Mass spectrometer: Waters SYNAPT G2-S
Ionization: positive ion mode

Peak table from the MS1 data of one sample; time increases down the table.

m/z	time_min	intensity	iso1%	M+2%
114.978	2.37	1.6e2	-	-
156.957	2.37	1.3e2	-	-
89.063	2.37	5.3e1	-	-
200.140	2.37	3.3e2	-	-
112.947	2.37	1.2e2	-	-
124.967	2.37	9.4e1	-	-
134.935	2.38	4.2e2	-	-
184.987	2.38	2.9e2	-	-
151.916	2.38	1.9e2	-	-
114.963	2.38	1.9e2	-	-
170.090	2.38	1.1e2	-	-
241.878	2.38	8.9e1	-	-
241.882	2.38	1.7e2	-	-
94.958	2.38	1.7e2	-	-
219.932	2.38	1.7e2	-	-
177.942	2.38	1.1e2	-	-
145.029	2.38	8.2e1	-	-
274.877	2.38	8.0e1	-	-
150.908	2.39	2.0e2	-	-
105.026	2.39	1.1e2	-	-
119.078	2.39	9.9e1	-	-
132.989	2.39	6.9e1	-	-
192.938	2.39	3.4e2	-	-
207.981	2.39	1.8e2	-	-
103.947	2.39	7.9e1	-	-
136.924	2.40	2.6e2	-	-
193.924	2.40	2.3e2	-	-
181.103	2.40	1.4e2	-	-
317.046	2.40	1.0e2	-	-
261.905	2.40	6.4e1	-	-
312.327	2.42	2.3e2	-	-
182.023	2.42	1.6e2	-	-
183.109	2.43	2.7e2	-	-
172.969	2.43	2.2e2	-	-
120.004	2.43	1.2e2	-	-
114.959	2.44	2.4e2	-	-
139.984	2.44	1.9e2	-	-
100.925	2.44	1.9e2	-	-
199.145	2.44	1.0e2	-	-
111.961	2.45	3.2e2	-	-
114.954	2.45	1.5e2	-	-
218.923	2.45	6.7e1	-	-
176.978	2.45	2.3e2	-	-
195.999	2.45	1.9e2	-	-
429.245	2.45	1.9e2	-	-
78.977	2.45	1.4e2	-	-
284.234	2.45	1.4e2	-	-
170.110	2.45	1.0e2	-	-
302.076	2.45	9.5e1	-	-
158.968	2.45	8.3e1	-	-
171.142	2.46	3.1e2	-	-
174.143	2.46	2.1e2	-	-
138.961	2.46	1.5e2	-	-
187.121	2.46	1.4e2	-	-
98.964	2.46	3.2e2	-	-
182.959	2.46	1.8e2	-	-
172.970	2.46	1.6e2	-	-
280.869	2.46	1.4e2	-	-
162.930	2.46	1.3e2	-	-
219.053	2.46	1.2e2	-	-
116.020	2.46	1.2e2	-	-
144.976	2.46	1.1e2	-	-
154.983	2.46	1.0e2	-	-
179.985	2.46	8.7e1	-	-
182.956	2.47	2.7e2	-	-
102.006	2.47	2.6e2	-	-
219.930	2.47	1.0e2	-	-
193.924	2.47	2.6e2	-	-
279.862	2.47	2.0e2	-	-
173.926	2.47	1.8e2	-	-
138.981	2.47	9.1e1	-	-
229.135	2.48	1.9e2	-	-
140.955	2.48	1.4e2	-	-
177.121	2.48	1.1e2	-	-
133.056	2.48	9.8e1	-	-
260.937	2.50	1.2e2	-	-
110.000	2.50	1.3e2	-	-
140.062	2.54	1.7e2	-	-
284.294	2.54	1.2e2	-	-
214.133	2.54	1.0e2	-	-
124.081	2.54	8.0e1	-	-
246.861	2.56	1.5e2	-	-
140.960	2.56	2.8e2	-	-
192.933	2.56	1.7e2	-	-
182.980	2.56	1.6e2	-	-
116.970	2.56	1.4e2	-	-
312.323	2.56	1.4e2	-	-
177.942	2.56	1.2e2	-	-
138.966	2.56	1.1e2	-	-
214.913	2.57	3.3e2	-	-
268.908	2.57	3.2e2	-	-
98.965	2.57	2.3e2	-	-
118.079	2.57	1.6e2	-	-
281.098	2.57	1.2e2	-	-
179.058	2.57	1.0e2	-	-
154.977	2.57	2.3e2	-	-
138.959	2.57	1.8e2	-	-
209.920	2.57	1.6e2	-	-
219.929	2.57	1.6e2	-	-
122.052	2.57	8.7e1	-	-
